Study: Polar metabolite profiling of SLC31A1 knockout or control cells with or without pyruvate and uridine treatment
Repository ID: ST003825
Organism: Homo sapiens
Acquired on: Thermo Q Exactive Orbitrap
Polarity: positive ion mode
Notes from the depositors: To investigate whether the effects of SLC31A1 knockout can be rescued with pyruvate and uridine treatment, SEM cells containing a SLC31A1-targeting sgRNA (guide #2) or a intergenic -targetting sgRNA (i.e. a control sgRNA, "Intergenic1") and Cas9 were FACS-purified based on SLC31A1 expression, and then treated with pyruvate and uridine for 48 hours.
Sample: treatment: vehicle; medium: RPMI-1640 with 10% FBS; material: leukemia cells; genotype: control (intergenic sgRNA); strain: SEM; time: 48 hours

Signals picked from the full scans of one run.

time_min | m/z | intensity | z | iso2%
5.59 | 270.103 | 3.5e4 | - | -
5.59 | 209.153 | 3.0e4 | - | -
5.62 | 262.092 | 2.9e5 | - | -
5.62 | 124.063 | 1.4e5 | - | -
5.62 | 118.120 | 1.0e5 | - | -
5.62 | 127.073 | 8.3e4 | - | -
5.62 | 169.061 | 6.1e4 | - | -
5.62 | 139.113 | 5.6e4 | - | -
5.62 | 110.060 | 4.5e4 | - | -
5.64 | 118.091 | 2.4e5 | - | -
5.64 | 215.066 | 1.8e5 | - | -
5.64 | 206.066 | 1.2e5 | - | -
5.64 | 246.069 | 1.1e5 | - | -
5.64 | 560.043 | 8.5e4 | - | -
5.64 | 205.090 | 6.5e4 | - | -
5.64 | 185.044 | 5.7e4 | - | -
5.64 | 274.274 | 5.6e4 | - | -
5.64 | 203.175 | 4.2e4 | - | -
5.64 | 193.143 | 3.4e4 | - | -
5.67 | 162.076 | 3.2e5 | - | -
5.67 | 130.061 | 1.6e5 | - | -
5.67 | 119.083 | 1.0e5 | - | -
5.67 | 329.086 | 6.5e4 | - | -
5.67 | 261.108 | 4.9e4 | - | -
5.67 | 200.165 | 4.1e4 | - | -
5.67 | 230.175 | 3.6e4 | - | -
5.67 | 396.197 | 2.8e4 | - | -
5.69 | 306.098 | 2.6e5 | 1 | -
5.69 | 131.081 | 2.4e5 | - | -
5.69 | 173.056 | 2.1e5 | - | -
5.69 | 173.128 | 1.6e5 | - | -
5.69 | 203.055 | 1.5e5 | - | -
5.69 | 194.085 | 8.3e4 | - | -
5.69 | 305.102 | 7.1e4 | - | -
5.69 | 175.090 | 5.4e4 | - | -
5.69 | 164.067 | 5.3e4 | - | -
5.69 | 310.111 | 4.9e4 | - | -
5.69 | 452.321 | 4.7e4 | - | -
5.69 | 420.149 | 4.6e4 | - | -
5.69 | 312.116 | 4.0e4 | - | -
5.69 | 294.227 | 4.0e4 | - | -
5.69 | 301.102 | 3.3e4 | - | -
5.69 | 263.070 | 3.3e4 | - | -
5.71 | 132.098 | 1.6e5 | - | -
5.71 | 113.071 | 1.1e5 | - | -
5.71 | 139.115 | 8.4e4 | - | -
5.71 | 139.114 | 8.2e4 | - | -
5.71 | 288.107 | 7.0e4 | - | -
5.71 | 141.123 | 6.4e4 | - | -
5.71 | 288.088 | 5.5e4 | - | -
5.71 | 295.210 | 5.4e4 | - | -
5.71 | 163.133 | 4.3e4 | - | -
5.71 | 211.071 | 3.6e4 | - | -
5.71 | 136.112 | 3.4e4 | - | -
5.71 | 315.174 | 3.1e4 | - | -
5.74 | 180.146 | 9.8e4 | - | -
5.74 | 118.053 | 8.4e4 | - | -
5.74 | 132.062 | 5.7e4 | - | -
5.74 | 198.055 | 4.8e4 | - | -
5.74 | 240.142 | 4.8e4 | - | -
5.74 | 140.034 | 4.7e4 | - | -
5.74 | 188.129 | 4.2e4 | - | -
5.76 | 294.082 | 1.3e5 | - | -
5.76 | 132.107 | 1.3e5 | - | -
5.76 | 215.139 | 5.9e4 | - | -
5.76 | 245.113 | 5.7e4 | - | -
5.76 | 138.122 | 5.4e4 | - | -
5.76 | 91.107 | 5.3e4 | - | -
5.76 | 259.092 | 4.9e4 | - | -
5.76 | 139.075 | 4.8e4 | - | -
5.76 | 246.097 | 4.6e4 | - | -
5.76 | 243.097 | 4.5e4 | - | -
5.76 | 227.139 | 3.9e4 | - | -
5.76 | 319.081 | 3.9e4 | - | -
5.79 | 253.082 | 2.2e5 | 1 | -
5.79 | 197.092 | 1.4e5 | - | -
5.79 | 190.071 | 1.3e5 | - | -
5.79 | 318.117 | 8.1e4 | - | -
5.79 | 460.203 | 7.5e4 | - | -
5.79 | 154.074 | 7.0e4 | - | -
5.79 | 210.061 | 6.5e4 | - | -
5.79 | 175.107 | 5.4e4 | - | -
5.79 | 240.050 | 5.3e4 | - | -
5.79 | 224.076 | 4.5e4 | - | -
5.79 | 177.143 | 4.2e4 | - | -
5.79 | 681.476 | 4.0e4 | - | -
5.81 | 319.065 | 1.5e5 | - | -
5.81 | 390.119 | 1.2e5 | - | -
5.81 | 102.051 | 8.3e4 | - | -
5.81 | 198.185 | 5.2e4 | - | -
5.81 | 198.043 | 5.1e4 | - | -
5.81 | 180.032 | 4.7e4 | - | -
5.81 | 371.314 | 4.5e4 | - | -
5.81 | 211.169 | 4.5e4 | - | -
5.81 | 193.159 | 4.5e4 | - | -
5.81 | 323.086 | 3.7e4 | - | -
5.81 | 270.103 | 3.5e4 | - | -
5.84 | 160.060 | 1.7e5 | - | -
5.84 | 134.118 | 1.3e5 | - | -
5.84 | 187.180 | 6.6e4 | - | -
5.84 | 428.082 | 6.2e4 | - | -
5.84 | 205.082 | 6.1e4 | - | -
5.84 | 202.180 | 5.5e4 | - | -
5.84 | 227.212 | 4.9e4 | - | -
5.84 | 140.071 | 4.7e4 | - | -
5.84 | 164.092 | 4.3e4 | - | -
5.84 | 141.139 | 3.7e4 | - | -
5.86 | 225.087 | 3.2e5 | - | -
5.86 | 320.077 | 1.7e5 | - | -
5.86 | 517.040 | 1.6e5 | - | -
5.86 | 185.165 | 8.6e4 | - | -
5.86 | 113.023 | 8.0e4 | - | -
5.86 | 290.269 | 5.6e4 | - | -
5.86 | 235.081 | 5.3e4 | - | -
5.86 | 200.103 | 5.2e4 | - | -
5.86 | 134.081 | 3.5e4 | - | -
5.86 | 174.112 | 3.4e4 | - | -
5.86 | 178.035 | 2.8e4 | - | -
5.89 | 275.069 | 1.0e5 | - | -
5.89 | 79.029 | 5.6e4 | - | -
5.89 | 115.050 | 5.1e4 | - | -
5.89 | 302.067 | 4.8e4 | - | -
5.89 | 287.123 | 4.8e4 | - | -
5.89 | 135.055 | 4.2e4 | - | -
5.91 | 102.051 | 2.0e5 | - | -
5.91 | 102.028 | 1.0e5 | - | -
5.91 | 121.063 | 1.0e5 | - | -
5.91 | 213.160 | 7.4e4 | - | -
5.91 | 385.069 | 5.1e4 | - | -
5.93 | 161.092 | 1.3e5 | - | -
5.93 | 179.064 | 4.1e4 | - | -
5.96 | 125.071 | 3.6e5 | - | -
5.96 | 338.088 | 6.5e4 | - | -
5.96 | 132.081 | 5.1e4 | - | -
5.96 | 152.016 | 4.9e4 | - | -
5.96 | 319.093 | 4.9e4 | - | -
5.96 | 90.547 | 4.7e4 | - | -
5.96 | 254.011 | 3.2e4 | - | -
5.98 | 74.060 | 1.9e5 | - | -
5.98 | 104.059 | 1.1e5 | - | -
5.98 | 550.006 | 9.7e4 | - | -
5.98 | 150.027 | 4.2e4 | - | -
5.98 | 107.065 | 3.3e4 | - | -
6.01 | 146.060 | 1.1e5 | - | -
6.01 | 144.081 | 8.8e4 | - | -
6.01 | 193.134 | 6.8e4 | - | -
6.01 | 170.060 | 4.8e4 | - | -
6.01 | 311.179 | 4.6e4 | - | -
6.01 | 204.100 | 4.2e4 | - | -
6.01 | 679.003 | 3.0e4 | - | -
6.03 | 270.120 | 1.2e5 | - | -
6.03 | 912.005 | 1.1e5 | 1 | -
6.03 | 103.052 | 1.1e5 | - | -
6.03 | 159.092 | 9.1e4 | - | -
6.03 | 268.104 | 8.8e4 | - | -
6.03 | 84.064 | 6.7e4 | - | -
6.03 | 277.102 | 6.1e4 | - | -
6.03 | 237.196 | 3.0e4 | - | -
6.06 | 155.069 | 3.8e5 | - | -
6.06 | 109.063 | 2.8e5 | - | -
6.06 | 120.070 | 1.4e5 | - | -
6.06 | 272.135 | 1.1e5 | - | -
6.06 | 155.075 | 8.0e4 | - | -
6.06 | 498.027 | 7.2e4 | - | -
6.06 | 151.058 | 4.5e4 | - | -
6.06 | 170.045 | 3.2e4 | - | -
6.06 | 237.169 | 3.2e4 | - | -
6.06 | 569.172 | 3.0e4 | - | -
6.08 | 158.068 | 3.8e5 | - | -
6.08 | 120.068 | 3.0e5 | - | -
6.08 | 140.044 | 1.2e5 | - | -
6.08 | 137.045 | 1.2e5 | - | -
6.08 | 120.100 | 7.1e4 | - | -
6.08 | 157.071 | 6.5e4 | - | -
6.08 | 120.073 | 4.6e4 | - | -
6.08 | 120.085 | 3.9e4 | - | -
6.08 | 172.097 | 3.1e4 | - | -
6.08 | 209.153 | 3.0e4 | - | -
6.11 | 250.109 | 1.3e5 | - | -
6.11 | 144.085 | 9.7e4 | - | -
6.11 | 518.033 | 6.7e4 | - | -
6.11 | 229.099 | 5.5e4 | - | -
6.11 | 178.050 | 4.5e4 | - | -
6.11 | 393.289 | 4.3e4 | - | -
6.11 | 448.976 | 4.3e4 | - | -
6.11 | 182.190 | 3.4e4 | - | -
6.11 | 384.150 | 3.3e4 | - | -
6.11 | 187.079 | 3.2e4 | - | -
6.11 | 184.181 | 3.2e4 | - | -
6.11 | 333.128 | 2.9e4 | - | -
6.13 | 576.002 | 1.2e5 | - | -
6.13 | 247.109 | 7.5e4 | - | -
6.13 | 315.174 | 3.7e4 | - | -
6.13 | 681.476 | 3.3e4 | - | -
6.16 | 450.932 | 3.0e5 | 1 | 13
6.16 | 126.055 | 8.9e4 | - | -
6.16 | 273.108 | 4.2e4 | - | -
6.16 | 193.143 | 3.8e4 | - | -
6.16 | 163.133 | 3.7e4 | - | -
6.16 | 364.123 | 3.2e4 | - | -
